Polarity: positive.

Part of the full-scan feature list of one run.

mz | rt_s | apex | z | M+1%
630.577 | 951 | 9.7e1 | - | -
481.434 | 951 | 8.0e1 | - | -
453.401 | 951 | 6.9e1 | - | -
396.228 | 951 | 6.4e1 | - | -
408.356 | 951 | 6.0e1 | - | -
647.601 | 951 | 6.0e1 | - | -
282.279 | 951 | 4.7e1 | - | -
866.508 | 951 | 4.5e1 | - | -
579.551 | 951 | 1.2e2 | - | -
567.554 | 951 | 1.1e2 | - | -
553.533 | 951 | 1.1e2 | - | -
465.401 | 951 | 8.2e1 | - | -
617.570 | 951 | 6.9e1 | - | -
541.535 | 951 | 6.5e1 | - | -
433.342 | 951 | 6.3e1 | - | -
377.305 | 951 | 5.7e1 | - | -
500.502 | 951 | 4.1e1 | - | -
679.445 | 951 | 3.8e1 | - | -
516.439 | 952 | 7.9e1 | - | -
391.285 | 952 | 7.7e1 | - | -
459.349 | 952 | 7.1e1 | - | -
595.588 | 952 | 7.0e1 | - | -
700.532 | 952 | 6.5e1 | - | -
380.327 | 952 | 6.4e1 | - | -
429.315 | 952 | 6.2e1 | - | -
678.239 | 952 | 4.9e1 | - | -
631.470 | 952 | 4.8e1 | - | -
514.518 | 952 | 4.3e1 | - | -
494.800 | 952 | 3.2e1 | - | -
452.405 | 952 | 9.9e1 | - | -
495.456 | 952 | 8.7e1 | - | -
473.354 | 952 | 7.5e1 | - | -
656.577 | 952 | 7.4e1 | - | -
363.263 | 952 | 7.0e1 | - | -
545.469 | 952 | 6.4e1 | - | -
663.442 | 952 | 5.0e1 | - | -
351.274 | 952 | 3.9e1 | - | -
636.619 | 953 | 1.3e2 | - | -
485.376 | 953 | 1.2e2 | - | -
521.465 | 953 | 1.1e2 | - | -
424.360 | 953 | 1.1e2 | - | -
561.498 | 953 | 1.0e2 | - | -
425.358 | 953 | 6.9e1 | - | -
609.599 | 953 | 6.8e1 | - | -
711.585 | 953 | 3.8e1 | - | -
512.409 | 953 | 1.2e2 | - | -
498.492 | 953 | 1.1e2 | - | -
436.368 | 953 | 7.6e1 | - | -
613.522 | 953 | 7.1e1 | - | -
453.392 | 953 | 7.0e1 | - | -
464.406 | 953 | 6.8e1 | - | -
407.331 | 953 | 5.0e1 | - | -
497.375 | 953 | 4.2e1 | - | -
535.489 | 954 | 1.1e2 | - | -
512.401 | 954 | 1.0e2 | - | -
465.388 | 954 | 8.7e1 | - | -
519.452 | 954 | 8.6e1 | - | -
644.580 | 954 | 8.3e1 | - | -
450.387 | 954 | 7.9e1 | - | -
436.374 | 954 | 7.7e1 | - | -
676.647 | 954 | 7.7e1 | - | -
938.574 | 954 | 7.4e1 | - | -
597.600 | 954 | 5.0e1 | - | -
322.295 | 954 | 4.8e1 | - | -
349.290 | 954 | 4.5e1 | - | -
402.286 | 954 | 4.0e1 | - | -
536.164 | 954 | 3.4e1 | - | -
513.409 | 954 | 8.9e1 | - | -
633.590 | 954 | 7.7e1 | - | -
659.507 | 954 | 7.5e1 | - | -
614.561 | 954 | 7.1e1 | - | -
499.391 | 954 | 6.8e1 | - | -
568.453 | 954 | 6.3e1 | - | -
422.364 | 954 | 6.2e1 | - | -
527.526 | 954 | 6.1e1 | - | -
665.649 | 954 | 4.6e1 | - | -
353.285 | 954 | 4.6e1 | - | -
637.639 | 954 | 4.1e1 | - | -
704.534 | 954 | 3.9e1 | - | -
577.532 | 955 | 1.2e2 | - | -
535.477 | 955 | 1.1e2 | - | -
366.312 | 955 | 1.0e2 | - | -
443.335 | 955 | 9.7e1 | - | -
589.523 | 955 | 9.6e1 | - | -
599.490 | 955 | 9.6e1 | - | -
441.353 | 955 | 8.6e1 | - | -
452.397 | 955 | 8.6e1 | - | -
621.591 | 955 | 8.0e1 | - | -
541.545 | 955 | 6.8e1 | - | -
657.552 | 955 | 6.5e1 | - | -
540.428 | 955 | 6.3e1 | - | -
427.378 | 955 | 5.1e1 | - | -
639.530 | 955 | 4.1e1 | - | -
434.362 | 955 | 3.7e1 | - | -
511.491 | 955 | 1.0e2 | - | -
517.442 | 955 | 7.1e1 | - | -
421.344 | 955 | 7.1e1 | - | -
502.412 | 955 | 6.9e1 | - | -
475.391 | 955 | 6.7e1 | - | -
433.346 | 955 | 5.9e1 | - | -
663.457 | 955 | 4.9e1 | - | -
704.679 | 955 | 4.5e1 | - | -
662.636 | 956 | 9.5e1 | - | -
584.486 | 956 | 9.0e1 | - | -
451.382 | 956 | 9.0e1 | - | -
493.436 | 956 | 8.7e1 | - | -
650.637 | 956 | 8.1e1 | - | -
447.351 | 956 | 8.0e1 | - | -
448.367 | 956 | 5.2e1 | - | -
542.550 | 956 | 4.8e1 | - | -
444.345 | 956 | 4.2e1 | - | -
472.374 | 956 | 4.0e1 | - | -
529.420 | 956 | 1.1e2 | - | -
423.348 | 956 | 9.9e1 | - | -
467.420 | 956 | 6.0e1 | - | -
102.092 | 956 | 4.4e1 | - | -
245.885 | 956 | 3.6e1 | - | -
573.478 | 957 | 1.2e2 | - | -
547.477 | 957 | 1.1e2 | - | -
636.629 | 957 | 1.0e2 | - | -
603.548 | 957 | 9.8e1 | - | -
586.523 | 957 | 9.1e1 | - | -
527.426 | 957 | 8.0e1 | - | -
664.645 | 957 | 7.4e1 | - | -
617.571 | 957 | 6.0e1 | - | -
446.334 | 957 | 5.8e1 | - | -
456.439 | 957 | 5.1e1 | - | -
352.299 | 957 | 4.1e1 | - | -
718.687 | 957 | 3.9e1 | - | -
431.328 | 957 | 3.9e1 | - | -
375.275 | 957 | 3.7e1 | - | -
664.477 | 957 | 3.5e1 | - | -
642.541 | 957 | 1.1e2 | - | -
624.615 | 957 | 9.7e1 | - | -
543.435 | 957 | 9.5e1 | - | -
379.299 | 957 | 8.4e1 | - | -
499.389 | 957 | 7.9e1 | - | -
273.168 | 957 | 6.9e1 | - | -
514.424 | 957 | 5.4e1 | - | -
471.357 | 957 | 5.1e1 | - | -
500.412 | 957 | 4.2e1 | - | -
646.607 | 958 | 1.0e2 | - | -
504.438 | 958 | 1.0e2 | - | -
544.471 | 958 | 9.6e1 | - | -
466.420 | 958 | 9.1e1 | - | -
716.553 | 958 | 6.9e1 | - | -
353.290 | 958 | 5.5e1 | - | -
623.616 | 958 | 5.3e1 | - | -
595.482 | 958 | 4.6e1 | - | -
583.586 | 958 | 4.4e1 | - | -
145.958 | 958 | 4.4e1 | - | -
406.924 | 958 | 3.5e1 | - | -
539.517 | 958 | 1.0e2 | - | -
489.401 | 958 | 8.6e1 | - | -
513.401 | 958 | 7.4e1 | - | -
186.981 | 958 | 7.3e1 | - | -
380.325 | 958 | 7.2e1 | - | -
670.584 | 958 | 7.0e1 | - | -
674.641 | 958 | 6.5e1 | - | -
383.320 | 958 | 4.2e1 | - | -
528.536 | 958 | 3.9e1 | - | -
518.450 | 959 | 1.2e2 | - | -
567.548 | 959 | 1.1e2 | - | -
598.497 | 959 | 9.3e1 | - | -
391.282 | 959 | 7.4e1 | - | -
654.584 | 959 | 6.3e1 | - | -
285.299 | 959 | 4.6e1 | - | -
514.518 | 959 | 4.4e1 | - | -
480.437 | 959 | 1.1e2 | - | -
543.445 | 959 | 8.8e1 | - | -
575.520 | 959 | 8.7e1 | - | -
495.452 | 959 | 8.6e1 | - | -
415.296 | 959 | 6.5e1 | - | -
352.305 | 959 | 5.7e1 | - | -
457.344 | 959 | 4.8e1 | - | -
692.691 | 959 | 4.5e1 | - | -
322.288 | 959 | 3.4e1 | - | -
406.339 | 959 | 3.2e1 | - | -
593.564 | 960 | 1.2e2 | - | -
648.622 | 960 | 1.1e2 | - | -
512.507 | 960 | 1.0e2 | - | -
530.444 | 960 | 9.4e1 | - | -
489.336 | 960 | 7.1e1 | - | -
649.612 | 960 | 6.3e1 | - | -
702.666 | 960 | 5.7e1 | - | -
728.622 | 960 | 5.6e1 | - | -
556.565 | 960 | 4.9e1 | - | -
583.467 | 960 | 4.7e1 | - | -
407.333 | 960 | 4.3e1 | - | -
102.092 | 960 | 4.2e1 | - | -
465.388 | 960 | 9.7e1 | - | -
605.562 | 960 | 9.7e1 | - | -
557.457 | 960 | 9.6e1 | - | -
449.374 | 960 | 7.5e1 | - | -
515.423 | 960 | 6.9e1 | - | -
223.988 | 960 | 6.8e1 | - | -
460.362 | 960 | 5.8e1 | - | -
365.282 | 960 | 5.5e1 | - | -
790.577 | 960 | 4.9e1 | - | -
610.176 | 960 | 4.0e1 | - | -
506.462 | 961 | 1.1e2 | - | -
452.392 | 961 | 1.0e2 | - | -
630.579 | 961 | 9.9e1 | - | -
585.478 | 961 | 9.5e1 | - | -
491.416 | 961 | 9.3e1 | - | -
470.455 | 961 | 6.5e1 | - | -
284.912 | 961 | 6.4e1 | - | -
652.533 | 961 | 5.2e1 | - | -
644.471 | 961 | 5.0e1 | - | -
282.276 | 961 | 4.9e1 | - | -
469.448 | 961 | 4.1e1 | - | -
702.680 | 961 | 3.8e1 | - | -
596.587 | 961 | 1.1e2 | - | -
589.532 | 961 | 9.0e1 | - | -
676.657 | 961 | 6.0e1 | - | -
394.343 | 961 | 5.1e1 | - | -
409.349 | 961 | 5.0e1 | - | -
445.322 | 962 | 1.2e2 | - | -
487.366 | 962 | 1.1e2 | - | -
616.569 | 962 | 1.0e2 | - | -
533.470 | 962 | 9.7e1 | - | -
527.425 | 962 | 9.4e1 | - | -
504.432 | 962 | 9.2e1 | - | -
746.553 | 962 | 8.5e1 | - | -
621.587 | 962 | 8.4e1 | - | -
624.622 | 962 | 8.3e1 | - | -
411.354 | 962 | 7.9e1 | - | -
660.482 | 962 | 7.2e1 | - | -
243.887 | 962 | 7.2e1 | - | -
479.425 | 962 | 7.1e1 | - | -
540.433 | 962 | 6.9e1 | - | -
397.331 | 962 | 6.5e1 | - | -
609.598 | 962 | 6.5e1 | - | -
568.446 | 962 | 6.2e1 | - | -
446.337 | 962 | 6.1e1 | - | -
355.292 | 962 | 5.6e1 | - | -
688.658 | 962 | 5.6e1 | - | -
671.574 | 962 | 5.4e1 | - | -
419.324 | 962 | 4.9e1 | - | -
393.319 | 962 | 3.7e1 | - | -
718.707 | 962 | 3.5e1 | - | -
529.418 | 962 | 1.3e2 | - | -
587.522 | 962 | 7.2e1 | - | -
681.423 | 962 | 6.4e1 | - | -
660.471 | 962 | 6.0e1 | - | -
686.633 | 962 | 5.8e1 | - | -
422.362 | 962 | 5.6e1 | - | -
631.469 | 962 | 5.0e1 | - | -
282.282 | 962 | 3.9e1 | - | -
195.127 | 962 | 3.7e1 | - | -
335.276 | 963 | 1.2e2 | - | -
391.286 | 963 | 1.1e2 | - | -
558.488 | 963 | 1.0e2 | - | -
521.472 | 963 | 9.9e1 | - | -
475.394 | 963 | 7.3e1 | - | -
674.634 | 963 | 7.1e1 | - | -
377.302 | 963 | 7.0e1 | - | -
367.310 | 963 | 5.7e1 | - | -
460.372 | 963 | 5.0e1 | - | -
499.496 | 963 | 4.9e1 | - | -
469.349 | 963 | 4.6e1 | - | -
630.455 | 963 | 3.7e1 | - | -
507.455 | 963 | 1.1e2 | - | -
511.488 | 963 | 8.5e1 | - | -
473.361 | 963 | 8.5e1 | - | -
660.625 | 963 | 8.0e1 | - | -
415.299 | 963 | 7.0e1 | - | -
698.597 | 963 | 6.7e1 | - | -
363.277 | 963 | 6.5e1 | - | -
433.345 | 963 | 6.3e1 | - | -
313.235 | 963 | 6.0e1 | - | -
659.616 | 963 | 4.0e1 | - | -
215.128 | 963 | 3.4e1 | - | -
586.512 | 964 | 1.3e2 | - | -
700.590 | 964 | 1.0e2 | - | -
544.463 | 964 | 9.1e1 | - | -
613.528 | 964 | 8.9e1 | - | -
498.496 | 964 | 8.4e1 | - | -
488.390 | 964 | 6.8e1 | - | -
457.350 | 964 | 4.7e1 | - | -
564.414 | 964 | 4.4e1 | - | -
669.588 | 964 | 4.4e1 | - | -
583.591 | 964 | 4.1e1 | - | -
512.402 | 964 | 1.1e2 | - | -
532.471 | 964 | 1.1e2 | - | -
493.436 | 964 | 9.2e1 | - | -
427.377 | 964 | 7.2e1 | - | -
528.547 | 964 | 3.3e1 | - | -
622.610 | 965 | 1.2e2 | - | -
466.412 | 965 | 1.0e2 | - | -
628.535 | 965 | 1.0e2 | - | -
425.366 | 965 | 7.5e1 | - | -
503.417 | 965 | 7.3e1 | - | -
426.385 | 965 | 7.1e1 | - | -
547.396 | 965 | 6.9e1 | - | -
555.549 | 965 | 6.7e1 | - | -
516.431 | 965 | 6.3e1 | - | -
652.656 | 965 | 5.7e1 | - | -
365.286 | 965 | 5.3e1 | - | -
591.544 | 966 | 1.2e2 | - | -
537.501 | 966 | 1.2e2 | - | -
584.483 | 966 | 1.1e2 | - | -
626.546 | 966 | 1.0e2 | - | -
525.497 | 966 | 1.0e2 | - | -
475.387 | 966 | 9.3e1 | - | -
559.474 | 966 | 9.3e1 | - | -
585.485 | 966 | 8.9e1 | - | -
479.415 | 966 | 8.1e1 | - | -
595.579 | 966 | 8.0e1 | - | -
453.400 | 966 | 7.8e1 | - | -
650.645 | 966 | 7.7e1 | - | -
515.413 | 966 | 7.7e1 | - | -
497.466 | 966 | 7.6e1 | - | -
439.385 | 966 | 6.5e1 | - | -
677.643 | 966 | 5.1e1 | - | -
747.541 | 966 | 4.2e1 | - | -
103.959 | 966 | 4.2e1 | - | -
494.800 | 966 | 3.4e1 | - | -
486.497 | 966 | 3.2e1 | - | -
556.445 | 966 | 1.2e2 | - | -
447.352 | 966 | 8.6e1 | - | -
443.328 | 966 | 8.5e1 | - | -
600.452 | 966 | 8.4e1 | - | -
643.544 | 966 | 7.7e1 | - | -
699.579 | 966 | 6.1e1 | - | -
448.373 | 966 | 5.7e1 | - | -
393.307 | 966 | 4.8e1 | - | -
577.379 | 966 | 4.5e1 | - | -
937.555 | 966 | 3.7e1 | - | -
598.616 | 966 | 3.3e1 | - | -
571.462 | 967 | 1.2e2 | - | -
494.454 | 967 | 1.2e2 | - | -
357.262 | 967 | 1.0e2 | - | -
366.312 | 967 | 9.9e1 | - | -
462.391 | 967 | 5.9e1 | - | -
419.329 | 967 | 4.6e1 | - | -
596.497 | 967 | 4.4e1 | - | -
583.575 | 967 | 4.3e1 | - | -
691.645 | 967 | 4.2e1 | - | -
730.549 | 967 | 3.9e1 | - | -
676.647 | 967 | 7.2e1 | - | -
355.291 | 967 | 6.0e1 | - | -
704.678 | 967 | 3.5e1 | - | -
920.718 | 967 | 3.3e1 | - | -
535.484 | 968 | 1.1e2 | - | -
527.420 | 968 | 1.0e2 | - | -
610.605 | 968 | 9.4e1 | - | -
452.394 | 968 | 9.2e1 | - | -
589.537 | 968 | 8.7e1 | - | -
492.444 | 968 | 8.7e1 | - | -
599.493 | 968 | 7.8e1 | - | -
102.083 | 968 | 6.3e1 | - | -
496.401 | 968 | 5.9e1 | - | -
368.302 | 968 | 3.4e1 | - | -
612.523 | 968 | 1.2e2 | - | -
584.492 | 968 | 1.1e2 | - | -
518.453 | 968 | 1.0e2 | - | -
505.434 | 968 | 8.6e1 | - | -
649.608 | 968 | 7.9e1 | - | -
490.423 | 968 | 7.1e1 | - | -
688.644 | 968 | 7.0e1 | - | -
469.439 | 968 | 5.7e1 | - | -
569.571 | 968 | 5.7e1 | - | -
556.562 | 968 | 4.8e1 | - | -
714.664 | 968 | 4.2e1 | - | -
636.622 | 969 | 1.1e2 | - | -
662.635 | 969 | 8.4e1 | - | -
559.464 | 969 | 7.9e1 | - | -
464.398 | 969 | 6.8e1 | - | -
678.664 | 969 | 6.5e1 | - | -
872.568 | 969 | 4.2e1 | - | -
282.277 | 969 | 4.1e1 | - | -
170.099 | 969 | 3.4e1 | - | -
581.561 | 969 | 1.1e2 | - | -
658.617 | 969 | 5.7e1 | - | -
712.614 | 969 | 5.2e1 | - | -
371.273 | 969 | 5.1e1 | - | -
790.566 | 969 | 4.9e1 | - | -
639.537 | 969 | 4.8e1 | - | -
145.958 | 969 | 3.8e1 | - | -
697.606 | 969 | 3.7e1 | - | -
723.462 | 969 | 3.2e1 | - | -
630.575 | 970 | 1.2e2 | - | -
690.671 | 970 | 5.8e1 | - | -
354.286 | 970 | 5.3e1 | - | -
462.392 | 970 | 5.1e1 | - | -
434.359 | 970 | 4.6e1 | - | -
461.265 | 970 | 4.3e1 | - | -
195.123 | 970 | 3.8e1 | - | -
537.492 | 970 | 1.2e2 | - | -
512.400 | 970 | 1.1e2 | - | -
380.321 | 970 | 7.8e1 | - | -
698.584 | 970 | 7.3e1 | - | -
649.624 | 970 | 6.3e1 | - | -
623.612 | 970 | 6.1e1 | - | -
419.322 | 970 | 4.9e1 | - | -
710.617 | 970 | 4.7e1 | - | -
407.327 | 970 | 4.4e1 | - | -
748.561 | 970 | 4.2e1 | - | -
597.600 | 970 | 3.8e1 | - | -
